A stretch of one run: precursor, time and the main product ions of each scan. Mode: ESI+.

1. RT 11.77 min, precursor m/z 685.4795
strong (>30%): 159.040 208.211 227.057 235.242 252.997 295.077 342.376 355.240 363.105 369.428 373.456 491.522 511.823 514.696 515.107 516.131 608.798 628.880 640.949 682.820 683.012 683.866

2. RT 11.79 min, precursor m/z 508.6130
strong (>30%): 159.040 195.092 227.063 248.239 296.266 321.730 371.336 439.346 440.348 506.383 506.809

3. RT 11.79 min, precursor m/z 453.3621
strong (>30%): 187.126 188.133 271.025
medium (5-30%): 122.025 184.977 251.240 371.348 450.507

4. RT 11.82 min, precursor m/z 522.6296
strong (>30%): 184.977 389.039 519.587 520.606 520.830
medium (5-30%): 182.979 212.214 217.022 223.170 227.061 252.999 321.018 322.031 331.002 331.032 349.158 406.028 454.556 465.474 492.790 520.557 520.694

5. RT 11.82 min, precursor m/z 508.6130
strong (>30%): 184.975 227.063 336.998 373.330 415.976 457.077 469.543 500.100 505.761 506.004 506.772 506.810 508.616
medium (5-30%): 506.612

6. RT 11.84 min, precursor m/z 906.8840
strong (>30%): 227.058 431.118 499.141 567.165 635.179 703.200 771.223 904.002
medium (5-30%): 159.040 295.082 363.101 494.798 515.478 568.168 636.183 637.185 772.237 839.243 839.895 887.987 904.120 904.996

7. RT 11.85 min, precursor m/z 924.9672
strong (>30%): 227.062 494.802 495.805
medium (5-30%): 91.024 159.036 159.055 259.268 266.098 269.261 363.099 495.924 499.134 519.488 567.171 584.166 643.563 788.217 834.949 921.001 922.021 922.466 923.004

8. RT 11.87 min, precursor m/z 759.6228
strong (>30%): 647.765 648.779
medium (5-30%): 107.003 217.027 227.062 269.092 270.206 281.027 291.349 390.164 405.390 428.346 429.034 429.426 503.356 517.549 536.596 634.581 648.739 649.773 755.997 757.131

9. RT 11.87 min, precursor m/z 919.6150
strong (>30%): 227.060 494.805 917.984
medium (5-30%): 363.099 477.494 492.459 495.808 503.484 521.484 537.507 538.502 565.524 792.099 831.943 832.969 834.960 857.954 859.946 873.980 875.984 899.972 901.970

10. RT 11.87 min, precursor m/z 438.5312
strong (>30%): 217.021 371.342

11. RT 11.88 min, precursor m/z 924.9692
strong (>30%): 494.803 495.809
medium (5-30%): 227.059 263.255 287.339 363.105 370.363 496.816 497.557 504.567 524.503 538.508 644.564 652.178 706.802 738.179 755.879 819.006 858.171 921.000 922.009 922.450

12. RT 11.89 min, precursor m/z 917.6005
strong (>30%): 227.060 478.496 503.491 504.483 535.484 537.510 538.506 539.523 548.496 563.535 565.518 566.523 578.558 607.556 814.930 830.938 857.926 858.943 876.995 899.966 900.974 901.967

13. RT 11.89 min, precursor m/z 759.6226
strong (>30%): 227.060 535.583 647.763 649.767
medium (5-30%): 187.123 219.023 222.026 251.278 261.276 285.039 305.361 329.334 352.973 361.361 405.390 423.129 431.129 505.596 517.574 557.116 625.775 648.772

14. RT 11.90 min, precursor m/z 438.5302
strong (>30%): 166.091 371.337 399.392 401.432 415.262 435.524

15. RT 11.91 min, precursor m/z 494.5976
strong (>30%): 227.061 453.551 492.784

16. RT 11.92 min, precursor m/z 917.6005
strong (>30%): 227.065 503.489 506.511 535.488 537.506 538.514 563.535 565.520 566.518 578.569 591.540 623.591 785.940 813.920 857.927 858.931 899.967 902.984
medium (5-30%): 518.477 579.569 592.547 873.978

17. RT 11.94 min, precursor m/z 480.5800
strong (>30%): 159.036 244.060 411.505 440.356 477.704

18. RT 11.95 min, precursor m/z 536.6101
strong (>30%): 279.337 481.471 533.597 534.813 534.853
medium (5-30%): 146.000 192.205 217.023 227.056 237.256 249.212 331.012 399.395 437.512 449.781 492.784 495.303 499.432 503.119 520.805 534.072 534.590

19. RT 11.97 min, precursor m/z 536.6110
strong (>30%): 179.068 190.185 201.048 263.216 303.013 368.881 381.980 458.699 489.009 489.450 490.031 533.622 534.093 534.594 534.822 534.868

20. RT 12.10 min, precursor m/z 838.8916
strong (>30%): 227.061 703.202
medium (5-30%): 159.041 227.095 228.066 229.067 235.209 271.113 295.089 363.104 431.121 499.153 558.785 567.162 568.154 583.528 584.532 585.536 635.178 637.150 683.788 771.219

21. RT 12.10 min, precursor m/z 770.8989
strong (>30%): 159.040 227.060 431.119 567.162
medium (5-30%): 180.173 219.984 228.077 250.200 363.101 403.460 416.439 477.678 494.793 499.142 500.158 502.770 531.387 568.169 635.174 635.257 684.741 703.184

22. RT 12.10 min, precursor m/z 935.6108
strong (>30%): 227.059 431.130 503.487 511.466 534.510 557.488 558.482 585.535 644.559 771.225 923.982
medium (5-30%): 159.039 380.119 526.502 551.531 566.521 566.558 567.524 703.192 865.930 866.929 900.974

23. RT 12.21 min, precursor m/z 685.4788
strong (>30%): 159.039 227.057 665.774

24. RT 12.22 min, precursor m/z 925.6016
strong (>30%): 227.061 922.007
medium (5-30%): 263.253 268.321 321.016 431.114 493.519 504.493 507.512 507.557 521.493 536.507 537.535 566.538 567.148 624.567 720.205 722.709 904.970 922.697 923.027 924.038

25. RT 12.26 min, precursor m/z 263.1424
strong (>30%): 261.257
medium (5-30%): 130.050 133.048 181.072 193.173 201.015 201.193 219.960 229.964 242.993 254.288 260.266 261.149

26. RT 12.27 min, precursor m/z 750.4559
strong (>30%): 709.724 710.729
medium (5-30%): 193.173 226.888 227.063 235.246 291.335 321.020 473.692 494.800 495.809 635.197 678.805 685.759 694.689 695.680 696.671 711.718 711.902 712.737 747.197 748.204

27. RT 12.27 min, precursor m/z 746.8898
strong (>30%): 709.721 710.727
medium (5-30%): 159.042 212.191 227.060 241.235 268.971 322.305 391.372 432.119 448.123 457.072 473.142 494.803 653.638 667.792 693.686 711.724 735.833 743.983 744.430 744.923

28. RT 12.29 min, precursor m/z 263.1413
strong (>30%): 261.257
medium (5-30%): 130.055 163.199 181.074 191.076 219.962 229.966 241.096 242.984 261.155 261.328

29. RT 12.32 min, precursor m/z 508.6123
strong (>30%): 119.085 227.068 301.349 329.392 338.157 439.364 445.401 445.998 471.347 505.658 506.051 506.760 506.810

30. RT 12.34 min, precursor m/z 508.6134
strong (>30%): 153.160 227.059 240.246 279.201 353.925 359.660 441.247 450.651 476.969 505.762 506.765
medium (5-30%): 371.336 471.330 490.762

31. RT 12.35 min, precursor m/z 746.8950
strong (>30%): 709.723 710.727
medium (5-30%): 693.689 711.724
weak (<5%): 159.038 227.059 431.132 494.803 495.804 694.697 745.188

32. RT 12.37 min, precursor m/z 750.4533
strong (>30%): 709.721 710.725 711.723 712.723
medium (5-30%): 693.680 713.730
weak (<5%): 653.626 709.832 748.215 748.933

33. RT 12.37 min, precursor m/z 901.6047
strong (>30%): 227.060 363.103 431.116 575.535 852.923 883.961 884.971
medium (5-30%): 392.763 473.468 485.455 547.528 559.494 593.557 635.186 661.632 703.195 823.905 824.911 825.928 842.914 851.922 886.992

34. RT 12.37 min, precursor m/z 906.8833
strong (>30%): 227.061 635.184 903.992
medium (5-30%): 159.039 289.280 295.082 363.112 431.121 460.441 499.138 557.507 567.160 575.538 703.219 771.219 825.917 839.889 840.903 886.999 902.976 904.123 905.015

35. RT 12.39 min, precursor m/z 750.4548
strong (>30%): 709.724 710.725 711.726
medium (5-30%): 494.801 693.684 695.686 712.729
weak (<5%): 713.732 747.203

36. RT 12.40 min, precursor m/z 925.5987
strong (>30%): 923.980
medium (5-30%): 227.062 244.054 263.259 363.105 379.247 380.087 423.117 431.115 515.488 538.491 704.180 721.962 727.364 864.935 865.938 891.972 892.955 893.953 921.983 922.029 922.456

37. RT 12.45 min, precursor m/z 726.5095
strong (>30%): 685.770 686.773
medium (5-30%): 687.775

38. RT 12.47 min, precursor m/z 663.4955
strong (>30%): 227.004 439.312 440.310 495.388 496.391 551.467 607.541
medium (5-30%): 158.998 216.975 363.255 383.232 384.243 418.480 422.983 431.019 460.114 467.475 497.396 552.463 608.540 660.647 661.622

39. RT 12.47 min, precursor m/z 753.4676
strong (>30%): 685.602 686.608 709.552 710.558 711.555 712.558
medium (5-30%): 94.087 227.001 653.499 687.605 693.515 710.663 713.559
weak (<5%): 159.000 656.494 680.648 685.238 695.501 712.743 726.642 750.604 750.723

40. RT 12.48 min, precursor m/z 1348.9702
strong (>30%): 685.606 686.607
medium (5-30%): 227.002 567.034 687.613
weak (<5%): 431.016 499.022 686.779 688.606 726.643 964.001

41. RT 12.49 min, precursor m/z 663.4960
strong (>30%): 363.014 383.232 439.309 495.386 496.388 551.460 607.536
medium (5-30%): 147.157 227.006 295.007 319.251 327.157 375.011 384.239 431.019 440.313 441.318 497.390 552.465 553.467 608.537 661.606

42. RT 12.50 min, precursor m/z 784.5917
strong (>30%): 122.125 123.123 685.600 686.603
medium (5-30%): 107.102 118.151 119.157 121.105 124.117 136.148 227.007 244.000 329.981 363.016 431.028 447.026 499.032 570.926 651.019 686.710 687.604 688.627

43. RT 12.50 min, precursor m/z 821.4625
strong (>30%): 685.600 686.602
medium (5-30%): 135.123 147.138 161.147 162.151 163.163 192.214 227.006 228.010 332.238 363.016 368.017 459.404 487.432 553.070 621.567 686.871 687.604 801.594 817.705 818.736

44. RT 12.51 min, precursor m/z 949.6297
strong (>30%): 227.061 507.520 565.555 566.561
medium (5-30%): 286.274 289.277 291.297 479.474 503.498 535.529 551.520 553.541 564.546 567.569 593.566 652.616 665.762 686.770 844.954 845.963 846.955 862.954

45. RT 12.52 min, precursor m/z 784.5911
strong (>30%): 122.155 124.146 685.766
medium (5-30%): 80.924 108.133 118.140 123.151 159.040 227.063 295.082 310.156 363.099 426.095 468.564 495.501 563.553 575.192 686.773 686.929 687.767 727.884 782.007

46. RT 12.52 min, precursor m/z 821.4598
strong (>30%): 685.767 686.768
medium (5-30%): 146.156 151.107 154.174 159.045 161.185 163.197 227.058 337.349 346.374 407.120 410.102 431.131 468.206 499.188 591.773 621.716 652.814 655.431 817.923 818.894

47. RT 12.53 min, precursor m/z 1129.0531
strong (>30%): 466.760 467.764
medium (5-30%): 106.999 227.063 468.768 685.766
weak (<5%): 116.115 159.040 295.082 380.094 381.102 432.244 448.125 462.678 554.174 682.441 686.768 726.816 865.939 943.082 1037.806 1064.521

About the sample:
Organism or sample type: Cyanobacteria
Mass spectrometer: maXis
Preparation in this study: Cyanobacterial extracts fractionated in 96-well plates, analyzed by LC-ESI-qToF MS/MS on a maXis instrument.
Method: LC-ESI-qToF MS/MS, maXis
Project: Cyanobacteria
